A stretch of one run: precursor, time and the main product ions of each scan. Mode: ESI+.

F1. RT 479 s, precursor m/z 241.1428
107.0853 33
121.1009 100
125.0958 37
135.1165 95
163.1114 55
177.1270 27
181.1218 41
205.1219 53
223.1321 38
241.1423 54

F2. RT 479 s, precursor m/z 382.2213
139.0750 8
147.1165 10
273.1838 21
283.1680 9
291.1945 17
301.1786 27
319.1894 19
329.1739 10
347.1847 100
365.1955 51

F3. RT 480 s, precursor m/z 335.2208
95.0853 38
159.1165 40
171.1163 39
173.1322 41
243.1372 49
299.1996 43
305.2100 52
317.1735 47
317.2104 100
335.2205 60

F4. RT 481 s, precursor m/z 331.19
105.0698 9
107.0855 11
119.0855 10
145.1010 11
285.1480 9
285.1841 12
295.1684 10
313.1423 10
313.1790 25
331.1884 100

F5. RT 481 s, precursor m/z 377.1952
81.0698 34
93.0699 20
107.0854 22
119.0852 24
123.0801 19
145.1010 20
313.1786 20
345.2151 19
359.1847 28
377.1936 100

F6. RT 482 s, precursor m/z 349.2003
81.0699 28
109.0646 28
119.0852 28
151.0751 41
285.1845 33
313.1787 47
317.1742 30
331.1529 28
331.1898 58
349.1998 100

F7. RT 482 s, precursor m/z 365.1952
81.0698 48
93.0697 47
105.0697 65
107.0853 59
119.0853 53
133.1009 70
157.1008 47
301.1787 61
347.1848 91
365.1939 100

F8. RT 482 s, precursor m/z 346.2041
110.0598 29
128.0703 20
135.1167 5
158.0632 31
159.0472 7
176.0736 100
194.0842 66
298.2003 38
328.1933 22
346.2042 50

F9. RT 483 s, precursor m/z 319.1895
95.0854 27
107.0853 28
119.0853 27
145.1008 27
171.1164 32
273.1490 28
283.1683 29
301.1426 32
301.1785 58
319.1898 100

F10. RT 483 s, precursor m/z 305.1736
109.0646 41
157.1008 21
159.1165 20
171.1165 21
227.1427 21
245.1530 22
259.1690 24
269.1528 20
287.1634 53
305.1734 100

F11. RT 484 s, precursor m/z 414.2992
81.0573 6
93.0697 5
95.0489 6
95.0854 5
96.0806 98
98.0962 7
109.0647 5
320.2575 7
396.2896 17
414.2996 100

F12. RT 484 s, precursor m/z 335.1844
107.0853 36
109.1011 31
119.0853 32
145.1008 32
187.1113 29
271.1689 36
289.1788 29
299.1635 33
317.1740 56
335.1834 100

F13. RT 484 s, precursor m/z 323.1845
93.0697 45
107.0853 46
109.1011 47
121.1009 45
145.1009 48
245.1529 47
259.1689 47
287.1635 54
305.1737 96
323.1834 100

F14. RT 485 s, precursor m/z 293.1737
95.0853 38
107.0853 46
119.0853 41
131.0852 38
133.1010 40
159.1166 51
173.1321 40
215.1426 38
275.1635 65
293.1735 100

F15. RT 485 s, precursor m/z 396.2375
83.0491 100
95.0490 20
95.0853 23
107.0854 17
121.1009 16
123.0802 18
165.0909 39
179.1428 27
347.1476 16
396.2352 18

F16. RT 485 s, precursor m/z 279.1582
107.0853 28
113.0958 34
145.1009 27
155.1063 68
177.0906 29
201.1268 32
219.1375 47
233.1532 42
261.1481 56
279.1577 100

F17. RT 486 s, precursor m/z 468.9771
146.0724 2
168.0050 3
169.0128 15
174.0672 31
175.0750 10
186.0155 2
300.9708 2
326.9507 2
327.0489 1
468.9770 100

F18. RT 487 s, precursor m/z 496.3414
93.0699 5
105.0698 8
107.0853 6
109.0649 5
127.0993 5
154.1221 7
182.1537 84
222.1848 9
478.3321 10
496.3419 100

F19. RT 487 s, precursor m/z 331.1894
107.0853 15
119.0852 13
131.0854 13
157.1011 13
271.1689 16
285.1838 21
295.1685 14
313.1419 13
313.1789 40
331.1891 100

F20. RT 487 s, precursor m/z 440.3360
81.0698 8
95.0854 8
107.0854 10
109.1011 9
119.0853 7
137.0959 10
348.2892 11
366.2996 15
422.3272 8
440.3367 100

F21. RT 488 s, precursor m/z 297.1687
85.0648 6
109.0646 16
151.0751 17
193.1219 100
205.1219 7
219.1377 11
237.1472 7
243.1375 15
261.1478 37
279.1585 8

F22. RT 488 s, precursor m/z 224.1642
110.0598 2
136.0753 2
138.0910 5
150.0910 3
152.1067 4
163.0988 4
164.1066 24
178.1222 5
206.1535 78
224.1641 100

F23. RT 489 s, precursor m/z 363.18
95.0853 28
107.0853 28
133.1008 24
271.1693 24
285.1478 29
299.1631 36
317.1743 30
345.1683 47
345.2055 29
363.1775 100

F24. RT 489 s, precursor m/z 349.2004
95.0854 26
107.0854 27
119.0852 27
145.1009 26
271.1685 25
285.1841 29
313.1788 32
331.1529 26
331.1896 59
349.1994 100

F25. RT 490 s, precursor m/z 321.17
119.0852 28
145.1007 26
159.1165 28
243.1374 38
257.1531 34
261.1481 41
275.1635 39
303.1582 53
303.1942 28
321.1679 100

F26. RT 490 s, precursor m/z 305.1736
109.0647 22
151.0751 20
157.1008 21
159.1165 23
241.1582 23
245.1531 26
259.1686 28
269.1528 23
287.1635 57
305.1733 100

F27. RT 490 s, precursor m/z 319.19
107.0853 25
109.0647 21
119.0854 23
145.1008 24
157.1011 20
171.1165 25
283.1684 26
301.1429 24
301.1788 54
319.1896 100

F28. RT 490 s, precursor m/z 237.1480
107.0853 19
149.0959 16
159.1167 16
173.1321 16
177.0908 32
177.1271 17
191.1426 99
201.1270 23
219.1377 100
237.1475 38

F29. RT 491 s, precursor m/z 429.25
83.0492 4
153.0545 7
181.0493 13
191.1062 8
209.1168 54
219.1006 5
237.1116 100
293.1739 28
355.1767 8
411.2382 31

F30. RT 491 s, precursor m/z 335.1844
107.0854 23
119.0854 28
133.1007 23
145.1008 25
159.1164 28
271.1689 34
289.1793 30
303.1582 31
317.1752 45
335.1836 100

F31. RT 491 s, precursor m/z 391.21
95.0854 18
107.0855 21
119.0851 19
133.1010 17
149.0231 100
157.1006 17
327.1947 21
355.1897 25
373.2012 46
391.2096 97

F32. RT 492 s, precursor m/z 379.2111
81.0699 42
105.0698 48
107.0854 49
109.0646 44
119.0852 50
123.0807 40
133.1009 40
361.1620 42
361.2012 68
379.2128 100

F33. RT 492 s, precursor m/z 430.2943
81.0334 12
93.0697 15
95.0489 17
96.0806 98
107.0853 12
109.0646 16
112.0754 93
121.0645 12
124.0755 11
430.2943 100

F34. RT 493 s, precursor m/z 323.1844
107.0854 41
119.0854 35
159.1163 37
187.1115 48
245.1530 41
259.1685 46
261.1841 72
287.1634 33
305.1736 95
323.1840 100

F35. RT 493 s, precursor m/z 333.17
85.0648 27
107.0855 25
145.1008 27
161.0959 21
171.1165 21
287.1636 25
297.1848 23
315.1581 44
315.1950 38
333.1672 100

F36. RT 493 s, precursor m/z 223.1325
83.0855 41
97.0283 42
107.0854 100
121.1010 35
125.0959 54
145.1010 31
163.1115 66
181.1219 62
205.1220 32
223.1319 75

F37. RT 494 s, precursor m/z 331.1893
107.0853 16
145.1008 18
157.1011 16
171.1162 15
271.1689 17
285.1847 18
295.1685 16
313.1421 17
313.1787 38
331.1888 100

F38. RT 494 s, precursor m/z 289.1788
109.0647 23
133.1008 22
145.1008 35
151.0751 36
173.0954 21
187.1116 26
229.1580 24
243.1372 22
271.1689 100
289.1791 94

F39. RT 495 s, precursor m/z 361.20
105.0694 15
109.0645 17
119.0854 18
133.1007 21
145.1011 20
297.1841 17
329.1735 19
343.1528 17
343.1897 34
361.1989 100

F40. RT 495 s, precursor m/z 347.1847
81.0698 17
93.0697 19
107.0854 22
119.0852 19
133.1011 20
283.1684 20
287.1635 21
301.1786 19
329.1738 41
347.1834 100

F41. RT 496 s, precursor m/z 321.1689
105.0696 32
107.0854 33
119.0853 44
135.0800 35
175.1115 35
261.1478 35
275.1633 38
303.1579 66
303.1942 45
321.1676 100

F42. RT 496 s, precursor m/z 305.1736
109.0646 23
119.0851 28
151.0750 20
157.1011 20
159.1164 25
227.1432 23
245.1531 27
259.1683 28
287.1633 57
305.1732 100

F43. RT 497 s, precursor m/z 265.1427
145.1009 42
149.0958 41
159.1166 43
187.1114 35
191.1063 60
205.1220 90
219.1379 37
233.1166 100
247.1319 39
265.1428 79

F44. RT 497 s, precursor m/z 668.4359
85.0648 6
88.0392 26
107.0853 8
111.0802 7
119.0852 6
121.1009 11
280.1898 6
298.2002 10
650.4253 15
668.4360 100

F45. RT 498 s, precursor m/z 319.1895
119.0853 23
145.1008 38
157.1009 21
163.1114 24
171.1163 28
273.1830 24
283.1684 31
301.1425 28
301.1787 82
319.1894 100

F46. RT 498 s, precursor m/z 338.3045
84.0807 16
85.0647 13
114.0912 17
138.1274 46
168.1380 39
170.1535 16
238.2162 28
268.2264 50
270.2419 26
338.3045 100

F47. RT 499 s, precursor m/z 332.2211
85.0647 99
132.0443 12
230.1540 13
248.1640 65
271.2460 6
283.1071 6
314.1790 7
314.2113 7
315.1544 7
332.2221 100

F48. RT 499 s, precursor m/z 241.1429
107.0853 41
121.1009 100
125.0958 40
135.1165 97
163.1113 52
177.1269 27
181.1218 43
205.1219 56
223.1320 52
241.1431 55

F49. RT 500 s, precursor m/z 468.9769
146.0723 2
168.0051 3
169.0128 14
174.0672 29
175.0751 10
186.0157 2
300.9709 2
326.9504 2
327.0495 1
468.9771 100

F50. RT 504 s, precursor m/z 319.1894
107.0854 22
119.0854 24
121.1008 27
145.1007 28
171.1161 23
273.1828 24
283.1684 24
287.1635 32
301.1789 71
319.1893 100

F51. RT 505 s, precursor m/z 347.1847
81.0698 14
107.0854 16
119.0855 14
145.1006 14
269.1530 14
283.1686 16
301.1790 19
311.1634 16
329.1733 36
347.1833 100

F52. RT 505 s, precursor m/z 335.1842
95.0855 23
107.0853 25
135.0802 23
159.1165 24
257.1534 30
271.1685 29
299.1633 27
317.1738 56
317.2105 39
335.1833 100

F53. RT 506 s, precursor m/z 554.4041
95.0853 6
156.1016 12
238.1795 8
312.2158 12
444.3461 8
462.3565 7
500.3719 6
518.3831 16
536.3934 20
554.4042 100

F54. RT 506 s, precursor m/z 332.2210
85.0647 72
162.1274 7
230.1534 9
248.1639 100
287.1628 3
291.1557 3
297.1483 3
314.2106 7
315.1593 4
332.2214 98

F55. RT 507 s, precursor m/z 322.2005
83.0491 6
119.0853 10
187.1113 7
189.1272 5
227.1426 8
241.1580 7
269.1539 7
287.1633 100
305.1735 35
322.1991 10

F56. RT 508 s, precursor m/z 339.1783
93.0698 12
95.0853 14
107.0852 13
109.0646 14
109.1009 15
119.0855 14
133.1011 13
237.1106 13
303.1960 11
339.1789 100

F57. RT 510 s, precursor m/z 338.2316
95.0854 48
107.0852 49
109.0646 71
109.1011 69
119.0853 84
135.1164 48
137.0957 41
320.2216 46
321.1686 51
338.2332 100

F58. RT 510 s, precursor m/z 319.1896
93.0698 22
107.0853 26
145.1010 25
157.1008 23
171.1166 22
273.1842 30
283.1685 28
287.1632 27
301.1788 57
319.1892 100

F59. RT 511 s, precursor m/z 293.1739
107.0853 42
119.0855 36
149.0959 38
159.1165 44
173.1324 36
219.1377 90
233.1529 39
247.1691 41
275.1636 100
293.1735 100

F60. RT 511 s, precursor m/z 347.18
107.0853 21
121.1010 21
133.1009 22
145.1011 22
157.1011 22
159.1164 26
205.1220 20
287.1633 20
329.1738 38
347.1831 100

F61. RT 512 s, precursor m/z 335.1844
95.0853 35
107.0854 43
109.0646 30
145.1010 31
257.1532 33
271.1686 29
303.1580 33
317.1739 60
317.2110 30
335.1833 100

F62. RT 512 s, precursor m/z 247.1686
105.0697 52
109.0646 68
131.0853 44
145.1009 44
159.1165 48
187.1476 67
205.1584 56
211.1477 47
229.1582 51
247.1689 100

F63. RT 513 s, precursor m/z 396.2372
121.1009 12
159.1166 14
201.1268 8
205.1221 8
221.1532 21
229.1220 8
245.1527 8
247.1319 8
329.1733 6
347.1848 100

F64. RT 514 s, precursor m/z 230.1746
87.0802 7
97.0647 8
99.0802 27
109.0645 6
115.0750 6
127.0752 7
129.0906 12
141.0907 100
174.0549 6
213.1481 99

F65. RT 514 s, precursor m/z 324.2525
98.0962 10
100.0755 100
124.1119 16
154.1223 22
172.1329 15
207.1740 18
288.2314 13
289.1790 13
306.2416 30
324.2526 71

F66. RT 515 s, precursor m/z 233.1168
91.0540 17
117.0696 32
145.1008 18
159.0799 16
159.1166 17
173.0954 17
173.1324 16
187.1114 38
215.1064 100
233.1167 83

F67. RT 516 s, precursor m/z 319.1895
107.0854 32
109.0646 28
119.0853 27
157.1009 31
159.1167 32
171.1165 30
273.1836 32
283.1682 27
301.1786 61
319.1891 100

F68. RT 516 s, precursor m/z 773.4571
276.1943 2
600.7900 3
677.4034 3
695.4252 14
713.4356 38
773.4603 100

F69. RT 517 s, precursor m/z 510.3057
93.0698 30
107.0854 29
119.0853 23
121.0645 52
135.0802 31
153.0907 26
456.2735 41
474.2839 75
492.2946 100
510.3027 46

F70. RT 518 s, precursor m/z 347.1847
107.0853 20
109.1009 19
119.0851 18
145.1013 19
157.1007 18
269.1533 18
287.1638 29
311.1626 18
329.1736 39
347.1831 100

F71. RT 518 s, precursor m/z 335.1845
97.0283 45
107.0853 21
205.1221 21
233.1169 65
275.1639 21
299.1995 23
303.1583 31
317.1741 27
317.2105 29
335.1836 100

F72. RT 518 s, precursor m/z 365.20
81.0698 57
95.0490 100
107.0854 58
109.1011 65
119.0853 68
121.1009 56
165.0908 62
329.1737 57
333.1686 52
347.1826 60

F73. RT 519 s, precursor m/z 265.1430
123.0802 100
137.0596 50
138.1037 53
145.1010 33
159.1167 33
191.1063 38
205.1221 43
233.1167 85
247.1323 38
265.1429 81

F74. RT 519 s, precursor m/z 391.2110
101.0417 22
105.0697 20
119.0855 23
131.0850 22
149.0232 100
159.1164 36
205.0860 22
373.2002 24
374.1906 23
391.2112 72

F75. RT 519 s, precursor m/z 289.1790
133.1009 21
145.1007 20
151.0752 49
159.1165 16
171.1166 17
187.1115 18
229.1581 20
231.1376 16
271.1689 61
289.1791 100

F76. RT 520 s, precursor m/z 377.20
93.0697 74
95.0853 76
105.0697 64
107.0855 100
109.1010 69
119.0854 74
121.1010 62
133.1010 69
145.1007 71
359.1852 77

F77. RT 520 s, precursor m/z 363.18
83.0492 39
95.0855 28
107.0854 36
119.0854 30
133.1007 28
145.1012 33
157.1010 33
345.1690 40
345.2027 38
363.1775 100

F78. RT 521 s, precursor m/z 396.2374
83.0491 100
95.0490 49
95.0853 35
121.1010 31
123.0802 22
139.1115 36
165.0908 90
179.1429 33
378.2286 23
396.2359 20

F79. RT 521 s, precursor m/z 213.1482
81.0700 6
83.0855 9
109.0647 6
111.0804 5
121.1010 5
127.0752 100
135.1166 5
139.0752 14
195.1378 61
213.1456 21

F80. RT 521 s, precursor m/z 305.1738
107.0853 23
109.0646 23
119.0853 20
133.1008 23
145.1008 22
157.1009 23
159.1164 23
259.1690 25
287.1636 55
305.1731 100

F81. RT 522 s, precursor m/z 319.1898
109.1010 27
119.0855 28
145.1010 26
159.1168 26
255.1741 24
273.1844 32
283.1684 28
287.1638 36
301.1791 70
319.1893 100

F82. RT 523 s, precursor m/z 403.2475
93.0697 55
95.0855 100
107.0853 62
109.1009 57
119.0854 59
133.1009 88
137.0956 54
161.1326 48
169.0857 51
403.2498 50

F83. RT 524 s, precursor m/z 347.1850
107.0853 17
119.0852 19
133.1010 17
135.0802 18
145.1012 18
269.1533 20
283.1690 18
301.1786 19
329.1739 38
347.1835 100

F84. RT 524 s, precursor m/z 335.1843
95.0855 24
107.0854 26
109.0646 24
119.0857 24
133.1012 25
257.1536 23
303.1576 23
317.1744 55
317.2107 26
335.1831 100

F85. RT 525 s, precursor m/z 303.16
119.0853 19
145.1012 23
159.1168 16
171.1169 17
197.1324 17
243.1371 20
257.1529 22
285.1483 36
285.1842 31
303.1579 100

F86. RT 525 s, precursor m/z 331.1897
81.0698 14
95.0853 15
105.0696 14
107.0853 18
119.0856 13
135.0803 19
271.1689 12
285.1844 20
313.1787 32
331.1888 100

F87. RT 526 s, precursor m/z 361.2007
105.0698 21
107.0855 24
109.1012 20
135.0800 19
157.1010 18
283.1684 19
297.1840 19
329.1738 19
343.1900 32
361.1988 100

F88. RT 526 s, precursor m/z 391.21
95.0489 16
95.0855 17
105.0697 17
107.0853 20
109.0645 15
119.0857 15
133.1008 16
149.0231 100
373.2007 19
391.2104 98

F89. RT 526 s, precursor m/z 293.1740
107.0854 43
121.1009 37
145.1008 38
153.0546 38
159.1163 37
233.1532 37
247.1695 51
257.1533 37
275.1635 94
293.1734 100

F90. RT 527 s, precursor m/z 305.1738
107.0854 30
109.0646 26
119.0855 24
145.1008 27
157.1013 25
159.1170 26
245.1527 28
259.1689 37
287.1637 53
305.1734 100

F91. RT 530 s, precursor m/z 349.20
95.0853 36
107.0854 35
119.0855 34
159.1169 33
257.1533 61
285.1845 52
303.1944 33
313.1790 46
331.1894 81
349.1998 100

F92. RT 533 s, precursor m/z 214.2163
81.0699 15
83.0856 8
95.0854 19
97.1011 6
109.1010 9
123.1164 3
141.0002 6
149.9404 5
196.2057 5
214.2163 100

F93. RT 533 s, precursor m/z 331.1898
109.1011 27
111.1167 28
157.1008 12
159.0805 26
185.0957 17
269.1894 17
285.1845 13
295.1678 12
313.1787 32
331.1890 100

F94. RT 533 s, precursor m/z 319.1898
95.0854 24
107.0853 25
119.0855 23
157.1014 23
159.1162 24
171.1167 23
273.1841 37
287.1637 22
301.1792 58
319.1894 100

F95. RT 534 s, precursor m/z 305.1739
107.0854 27
109.0647 33
119.0855 27
159.1165 25
171.1167 23
205.1217 24
245.1538 24
259.1686 32
287.1632 48
305.1734 100

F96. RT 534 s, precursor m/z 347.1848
93.0696 19
107.0854 20
133.1008 21
157.1011 19
159.0804 24
159.1163 19
171.1167 20
301.1787 24
329.1739 36
347.1836 100

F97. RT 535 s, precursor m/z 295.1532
175.1115 16
189.1271 25
193.1221 16
197.0805 14
217.1222 29
235.1325 60
249.1481 100
263.1272 59
277.1426 19
295.1528 32

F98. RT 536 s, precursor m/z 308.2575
84.0807 43
138.1277 3
145.1009 2
164.1429 2
182.1537 16
273.1482 2
273.1839 2
290.2476 9
291.1581 3
308.2574 100

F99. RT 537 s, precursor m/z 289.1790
119.0853 15
133.1010 15
151.0754 21
159.1168 15
185.1319 16
229.1581 17
231.1376 17
243.1742 20
271.1688 51
289.1790 100

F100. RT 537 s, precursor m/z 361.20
93.0699 12
107.0853 15
127.0389 20
145.1010 14
159.1167 13
269.1532 13
315.1939 12
329.1741 19
343.1895 20
361.1992 100

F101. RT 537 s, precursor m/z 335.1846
93.0698 28
95.0854 40
107.0854 28
109.1010 33
119.0856 30
155.1062 48
257.1532 28
317.1741 56
317.2109 29
335.1837 100

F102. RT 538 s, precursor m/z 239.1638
85.0648 35
95.0854 4
109.0647 20
109.1012 4
137.0959 40
151.0752 17
179.1063 17
193.1221 41
221.1534 38
239.1638 100

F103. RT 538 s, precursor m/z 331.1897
105.0696 11
107.0853 11
119.0855 12
157.1014 10
171.1164 11
267.1734 11
271.1693 13
285.1846 20
313.1790 27
331.1886 100

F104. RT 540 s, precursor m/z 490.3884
81.0699 5
91.0540 4
93.0698 7
107.0851 5
110.0963 100
121.1008 4
133.1010 4
184.0732 7
472.3782 26
490.3891 45

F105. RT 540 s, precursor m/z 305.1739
107.0854 21
157.1009 18
159.1166 17
171.1167 19
173.1323 16
227.1432 16
245.1531 22
259.1686 28
287.1637 35
305.1733 100

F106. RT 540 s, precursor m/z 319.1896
107.0853 31
119.0854 24
137.0961 27
145.1011 25
157.1013 24
159.1169 30
273.1845 31
287.1638 26
301.1790 53
319.1895 100

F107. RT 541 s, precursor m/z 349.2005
81.0700 36
107.0854 53
121.1010 41
133.1010 39
145.1008 38
157.1010 47
171.1165 40
185.0959 36
331.1898 67
349.1991 100

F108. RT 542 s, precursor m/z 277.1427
107.0853 34
119.0854 37
145.1007 36
157.1011 44
217.1218 47
231.1379 52
235.1692 36
259.1320 45
259.1686 67
277.1425 100

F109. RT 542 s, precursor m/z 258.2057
81.0698 9
83.0855 7
95.0853 7
107.0853 8
121.1009 7
163.1478 20
173.1321 9
180.1743 23
181.1582 11
226.1798 100

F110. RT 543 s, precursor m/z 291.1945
107.0853 10
133.1009 12
175.1114 13
213.1633 11
229.1586 15
231.1383 11
231.1738 28
255.1737 16
273.1840 100
291.1942 45

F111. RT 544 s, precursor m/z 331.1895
83.0489 13
107.0853 16
119.0854 18
145.1008 14
171.1165 28
267.1735 16
271.1684 29
285.1843 23
313.1785 44
331.1889 100

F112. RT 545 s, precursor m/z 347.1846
159.1166 21
171.1164 17
183.1161 24
185.0951 16
213.1271 14
255.1737 34
283.1687 30
301.1784 33
329.1738 24
347.1835 100

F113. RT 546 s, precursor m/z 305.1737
107.0853 25
109.0646 23
119.0852 19
125.0958 24
159.1167 20
163.0751 54
245.1529 27
259.1689 20
287.1634 60
305.1733 100

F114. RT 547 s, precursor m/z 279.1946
107.0852 8
145.1009 28
159.1165 26
191.1063 17
201.1633 25
205.1221 12
205.1584 17
237.1272 9
247.1687 100
279.1950 16

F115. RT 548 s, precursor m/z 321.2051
107.0853 30
109.1012 31
133.1009 31
187.1116 29
189.1269 38
257.1893 93
259.2051 63
275.1997 100
303.1946 37
321.2043 59

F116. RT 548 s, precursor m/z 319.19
81.0699 13
107.0853 14
119.0853 15
121.1010 14
133.1007 13
145.1010 15
171.1166 16
273.1842 17
301.1786 32
319.1880 100

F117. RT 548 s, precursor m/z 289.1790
107.0853 19
109.0647 24
119.0854 19
145.1008 20
151.0751 22
161.0957 27
171.1163 19
187.1118 22
271.1686 52
289.1788 100

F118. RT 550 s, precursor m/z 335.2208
85.0647 14
149.0958 17
201.1268 9
213.1269 38
233.1530 11
245.1529 100
271.1689 10
285.1839 11
303.1940 60
335.2199 9
